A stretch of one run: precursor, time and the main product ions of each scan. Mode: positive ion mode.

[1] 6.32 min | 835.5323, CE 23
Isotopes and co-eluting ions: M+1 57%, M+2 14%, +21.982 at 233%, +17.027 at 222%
184.0735 93
202.0894 25
325.2735 15
355.0701 26
356.0696 17
357.0685 17
417.0361 14
575.5031 100
748.4914 21
835.5245 38

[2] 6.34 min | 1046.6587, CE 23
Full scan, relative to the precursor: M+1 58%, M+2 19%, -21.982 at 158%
884.5953 1
1046.6577 100

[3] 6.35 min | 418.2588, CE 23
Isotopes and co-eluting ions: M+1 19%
73.9409 70
110.9829 67
272.9221 61
331.2317 63
418.2584 100

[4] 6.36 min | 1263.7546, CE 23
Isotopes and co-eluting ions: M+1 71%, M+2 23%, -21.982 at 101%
898.6165 1
1263.7540 100

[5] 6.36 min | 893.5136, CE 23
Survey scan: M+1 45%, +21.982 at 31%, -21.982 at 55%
115.8704 4
202.0895 8
283.0189 81
295.0684 4
445.8819 4
611.5027 15
633.4847 46
651.4927 5
831.4932 8
893.5091 100

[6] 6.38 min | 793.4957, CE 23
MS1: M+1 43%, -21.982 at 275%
184.0732 14
228.9635 1
688.3066 1
793.4950 100

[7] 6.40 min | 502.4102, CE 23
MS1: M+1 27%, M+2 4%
149.0452 58
202.0896 100
240.0173 51
264.2697 58
281.0492 54
284.9441 52
299.0633 74

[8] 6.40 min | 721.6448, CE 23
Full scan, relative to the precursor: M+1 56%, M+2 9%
184.0734 11
242.8228 1
245.0352 1
322.2987 1
380.3156 2
704.5842 1
721.6439 100

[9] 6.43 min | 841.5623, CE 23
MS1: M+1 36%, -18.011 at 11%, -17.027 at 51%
104.9422 26
184.0739 100
202.0895 50
228.9605 35
228.9730 40
335.8551 27
485.2452 48

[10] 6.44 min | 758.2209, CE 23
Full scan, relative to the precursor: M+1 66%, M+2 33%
184.0733 57
221.0847 19
239.0952 22
281.0512 45
299.0614 100
355.0695 39
359.0283 40
415.0360 37
429.0889 67
503.1079 60

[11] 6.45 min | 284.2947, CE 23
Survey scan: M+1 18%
284.2946 100

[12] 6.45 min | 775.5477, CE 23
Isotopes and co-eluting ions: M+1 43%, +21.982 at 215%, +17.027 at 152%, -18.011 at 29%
134.0415 4
164.0938 4
184.0732 100
185.0768 7
228.9640 4
339.2898 21
403.2941 4
463.2212 6

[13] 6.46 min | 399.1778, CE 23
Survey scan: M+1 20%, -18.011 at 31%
57.0698 1
96.0890 1
116.1069 2
126.8748 1
134.1173 2
268.7080 1
380.3527 1
381.3541 1
392.9867 1
399.1774 100

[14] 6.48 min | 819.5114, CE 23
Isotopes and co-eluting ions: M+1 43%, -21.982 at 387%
184.0733 5
370.1879 1
463.2191 1
581.9385 1
819.5107 100

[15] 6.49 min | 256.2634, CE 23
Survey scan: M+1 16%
202.0785 1
256.2634 100

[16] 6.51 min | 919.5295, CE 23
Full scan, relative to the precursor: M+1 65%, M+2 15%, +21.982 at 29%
202.0780 4
283.0192 37
286.9906 11
287.9941 2
637.5183 9
659.5005 25
677.5116 2
919.5221 100

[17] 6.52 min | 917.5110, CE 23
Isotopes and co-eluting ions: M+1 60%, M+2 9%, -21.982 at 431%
286.9900 22
647.2552 1
917.5103 100

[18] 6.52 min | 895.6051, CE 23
283.0187 100
613.5182 18
635.5000 52

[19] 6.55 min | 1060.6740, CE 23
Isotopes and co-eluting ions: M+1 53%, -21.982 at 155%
898.6201 1
1060.6738 100

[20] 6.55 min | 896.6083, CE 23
283.0186 100
284.0221 15
614.5219 19
635.4990 9
636.5034 51

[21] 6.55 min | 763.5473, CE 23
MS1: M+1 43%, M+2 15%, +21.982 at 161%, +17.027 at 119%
82.9986 5
184.0733 100
185.0773 10
202.8883 6
327.2880 9
339.2896 11
345.3172 5
422.2707 5
472.5723 6
497.1272 6

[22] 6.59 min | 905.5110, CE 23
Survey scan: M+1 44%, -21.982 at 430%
228.9684 1
286.9902 22
645.5665 1
905.5110 100

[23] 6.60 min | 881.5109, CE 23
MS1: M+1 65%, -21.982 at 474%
286.9902 19
881.5110 100

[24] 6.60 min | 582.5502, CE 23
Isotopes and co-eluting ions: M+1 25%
71.0855 1
83.0855 1
85.1011 1
95.0854 1
97.1012 1
228.9684 1
251.2371 2
253.2523 1
332.3199 1
582.5496 100

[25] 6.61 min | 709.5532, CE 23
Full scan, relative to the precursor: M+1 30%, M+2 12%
184.0733 100
709.5525 23

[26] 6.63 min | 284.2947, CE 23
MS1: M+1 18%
284.2945 100

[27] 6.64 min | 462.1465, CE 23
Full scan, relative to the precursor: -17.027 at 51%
59.0505 46
194.8746 40
360.0294 47
378.1262 42
430.0891 100

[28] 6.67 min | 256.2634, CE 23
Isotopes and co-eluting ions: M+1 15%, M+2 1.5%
256.2633 100

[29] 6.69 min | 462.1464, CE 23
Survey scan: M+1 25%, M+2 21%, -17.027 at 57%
149.1412 93
182.0377 86
342.9366 100
434.8984 95
444.3041 78
446.2514 81

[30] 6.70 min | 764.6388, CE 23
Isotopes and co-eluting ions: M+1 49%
184.0734 6
482.3836 1
500.3942 5
510.3552 1
579.5264 1
581.4556 1
705.4470 1
764.6386 100

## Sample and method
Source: Homo sapiens
Instrument: Thermo Orbitrap Exploris 240
Study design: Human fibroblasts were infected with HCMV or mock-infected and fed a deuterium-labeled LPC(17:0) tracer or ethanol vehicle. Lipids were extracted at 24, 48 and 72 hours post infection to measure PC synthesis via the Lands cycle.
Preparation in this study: Cells washed with PBS, scraped in cold 50% methanol, lipids extracted twice with chloroform, dried, resuspended in methanol:chloroform:isopropanol 1:1:1; reverse-phase C18 UHPLC, Orbitrap Exploris 240, positive mode, full scan with dd-MS2.
Strain: HFF-hTERT fibroblasts
Time: 72 hours post infection
Material: cultured fibroblast cells
Treatment: HCMV infection (TB40/E-GFP)
Data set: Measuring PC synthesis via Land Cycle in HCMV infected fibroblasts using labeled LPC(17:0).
